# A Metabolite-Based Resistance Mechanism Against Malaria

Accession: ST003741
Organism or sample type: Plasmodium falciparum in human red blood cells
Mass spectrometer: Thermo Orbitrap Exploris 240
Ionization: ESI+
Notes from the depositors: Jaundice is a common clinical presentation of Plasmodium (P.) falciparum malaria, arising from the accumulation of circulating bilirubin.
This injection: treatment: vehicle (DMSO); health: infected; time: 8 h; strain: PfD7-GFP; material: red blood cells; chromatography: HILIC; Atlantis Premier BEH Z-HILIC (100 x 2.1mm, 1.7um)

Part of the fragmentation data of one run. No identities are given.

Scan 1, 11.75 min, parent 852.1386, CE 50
92.9398   93
110.0715   100
115.0932   94
761.1547   94

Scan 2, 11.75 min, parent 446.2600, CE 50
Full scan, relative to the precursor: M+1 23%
54.3475   25
64.0397   25
68.7065   22
70.0652   100
78.4933   22
79.4671   24
110.7015   28
129.1033   34
181.5459   24

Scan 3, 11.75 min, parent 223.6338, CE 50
50.7989   27
51.1022   28
56.3924   33
62.2273   26
68.5919   32
70.0652   100
72.1482   33
84.0804   35
89.3116   28
95.2394   39
134.0834   31
138.5308   26

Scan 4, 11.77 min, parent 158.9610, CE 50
42.7176   54
49.9830   60
72.0806   100
77.9825   53
78.2659   58
86.2690   65

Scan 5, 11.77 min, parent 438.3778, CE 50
57.2593   79
69.4499   79
89.0598   96
94.6513   78
109.7334   89
135.6373   83
180.1956   81
187.1436   100

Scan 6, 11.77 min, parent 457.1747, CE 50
78.9394   97
122.0912   93
339.4752   100

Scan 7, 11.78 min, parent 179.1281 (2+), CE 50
56.0496   5
58.0649   10
59.0493   5
59.0729   8
60.0807   12
67.0542   28
70.0651   39
84.0807   100
85.0647   17
92.0782   21
96.0810   7
97.0887   6
110.0967   3
124.0755   10
141.1026   4
142.0867   5
147.6124   22
152.0705   32
169.0974   7
170.1233   3
179.1285   41
183.1492   17
228.1706   42
229.1535   29
254.1852   4
340.2241   14

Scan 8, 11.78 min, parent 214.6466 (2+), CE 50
65.8638   23
70.0653   43
84.0809   100
90.0550   27
94.4615   24
94.9238   25
113.3250   27
152.0706   55
191.6452   26
228.1711   32
294.2199   39
335.5327   21
357.2491   25

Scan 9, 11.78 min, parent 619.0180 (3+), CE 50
252.7668   86
263.8810   91
1101.5272   100

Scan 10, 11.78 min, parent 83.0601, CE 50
42.0337   100
83.0601   33

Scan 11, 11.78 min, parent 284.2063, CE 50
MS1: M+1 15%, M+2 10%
87.7469   62
101.5093   64
105.6166   61
150.0529   62
228.4355   100

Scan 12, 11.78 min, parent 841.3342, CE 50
110.0710   100
120.0807   36
129.1018   44
187.1669   24

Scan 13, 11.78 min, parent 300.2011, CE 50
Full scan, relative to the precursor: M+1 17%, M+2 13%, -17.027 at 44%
55.8644   88
63.4240   85
65.0781   92
82.3936   100
85.8769   97
169.3912   84
222.0786   83

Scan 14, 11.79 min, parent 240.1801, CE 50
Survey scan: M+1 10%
55.9053   93
58.0653   99
100.1913   79
107.2939   79
107.3981   100
161.5586   86

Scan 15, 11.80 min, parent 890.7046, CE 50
409.5913   86
413.7446   92
420.5728   85
421.9910   88
448.4997   97
458.7013   93
460.9932   99
485.4753   84
633.1326   100
634.3144   93
725.7614   95

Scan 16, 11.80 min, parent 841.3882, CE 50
110.0714   100
120.0806   37
129.1023   39
145.9662   26
310.1061   29
587.6489   29
638.3095   38

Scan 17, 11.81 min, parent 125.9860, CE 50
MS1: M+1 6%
45.3993   53
47.7018   47
61.3509   56
84.9598   63
108.0442   100
114.7568   54

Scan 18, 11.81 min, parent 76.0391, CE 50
54.5857   83
58.0654   100
58.2773   95
60.2703   93

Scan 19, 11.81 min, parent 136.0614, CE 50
60.1709   10
136.0617   100

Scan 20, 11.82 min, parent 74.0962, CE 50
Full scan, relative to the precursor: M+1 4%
46.0650   11
74.0963   100

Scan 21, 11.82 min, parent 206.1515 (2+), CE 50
58.0650   33
59.0729   3
60.0806   11
69.0333   2
70.0650   19
81.0331   1
84.0806   37
98.0778   1
98.0961   2
128.1067   3
130.0864   1
138.0913   4
144.1381   1
183.1491   3
184.1566   7
184.6586   1
195.1491   2
206.1517   100
240.1689   2
241.1539   13

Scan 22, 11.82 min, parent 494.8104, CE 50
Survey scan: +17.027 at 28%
53.9360   71
56.0600   72
58.0507   90
60.0551   93
100.9007   71
106.9580   78
113.0367   78
121.9622   75
125.0022   67
126.0514   79
134.1146   89
141.9506   74
144.0939   86
144.9161   75
145.0941   75
148.9519   84
184.1163   79
190.0405   71
192.2163   86
193.8864   68
196.1848   70
203.9601   90
209.2597   89
221.1829   71
244.9805   93
249.9215   85
265.1620   71
289.8757   74
307.7949   81
372.4146   100
393.6934   88
415.6872   85
428.7948   71
429.4482   80
455.6835   72
468.4456   89

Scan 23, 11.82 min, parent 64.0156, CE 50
41.6173   83
45.7799   84
49.1569   100

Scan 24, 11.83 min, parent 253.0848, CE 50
58.0289   62
73.0127   54
253.0861   100

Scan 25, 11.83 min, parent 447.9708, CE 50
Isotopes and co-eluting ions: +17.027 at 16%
84.0728   85
162.0162   100
274.0333   80
307.7140   75

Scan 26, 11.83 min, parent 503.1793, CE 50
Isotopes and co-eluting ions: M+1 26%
157.8311   83
244.0153   86
354.8867   82
499.8227   100

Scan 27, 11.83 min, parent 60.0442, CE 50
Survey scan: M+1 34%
42.0336   1
43.0177   35
60.0443   100

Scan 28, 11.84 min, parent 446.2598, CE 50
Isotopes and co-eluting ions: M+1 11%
50.1707   33
66.2780   34
70.0651   100
112.8549   37
131.5457   34
290.9438   49

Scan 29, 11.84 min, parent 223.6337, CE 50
49.9205   37
53.2211   32
67.3542   31
69.2561   34
70.0652   100
70.2260   36
71.4056   32
81.1331   29
87.3644   30
89.8548   32
102.7491   27
118.2667   36
144.5789   35

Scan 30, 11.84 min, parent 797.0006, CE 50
89.8797   36
110.0716   100
134.0996   40
276.3451   48
334.2807   38
404.0794   48

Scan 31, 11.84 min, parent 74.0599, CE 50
46.0650   100

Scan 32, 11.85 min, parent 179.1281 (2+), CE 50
56.0494   4
58.0650   10
59.0491   3
59.0729   9
60.0807   10
67.0542   24
70.0650   39
84.0806   100
85.0647   17
92.0781   26
95.0493   4
96.0807   8
97.0884   8
124.0754   11
141.1025   6
142.0861   9
147.6123   17
152.0705   30
169.0971   10
179.1284   29
183.1489   14
210.1606   3
228.1704   36
229.1533   23
254.1867   4
340.2222   11

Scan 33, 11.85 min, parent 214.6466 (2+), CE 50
51.1493   21
67.0543   44
70.0651   65
77.0846   21
84.0806   100
90.0551   36
92.0782   25
147.6126   50
152.0703   50
176.6280   20
191.6454   34
228.1715   62
294.2170   54
322.2095   34
335.0221   22
364.9976   22

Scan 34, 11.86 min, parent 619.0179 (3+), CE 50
186.1215   100
262.0907   72
306.2842   75

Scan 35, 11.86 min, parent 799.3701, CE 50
122.9589   100
287.7845   87
324.1828   100
611.8116   90

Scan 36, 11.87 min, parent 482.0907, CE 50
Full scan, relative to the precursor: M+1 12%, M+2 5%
89.0599   100
108.5100   72
115.7583   69
215.8688   71
471.5053   72

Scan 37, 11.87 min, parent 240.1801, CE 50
53.6308   61
55.7148   85
63.7398   63
65.4120   64
112.1340   64
131.4696   100

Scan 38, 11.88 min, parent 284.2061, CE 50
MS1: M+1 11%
50.8841   100
58.0076   85
58.8801   88
82.7605   93
218.2397   87

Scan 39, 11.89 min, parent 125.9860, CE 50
66.5277   56
84.9596   62
90.1570   52
94.4553   42
108.0442   100
115.6418   45
122.8024   55

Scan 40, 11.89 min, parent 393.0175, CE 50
76.0049   28
107.1253   31
142.9481   51
181.0100   36
206.9067   29
322.2536   100
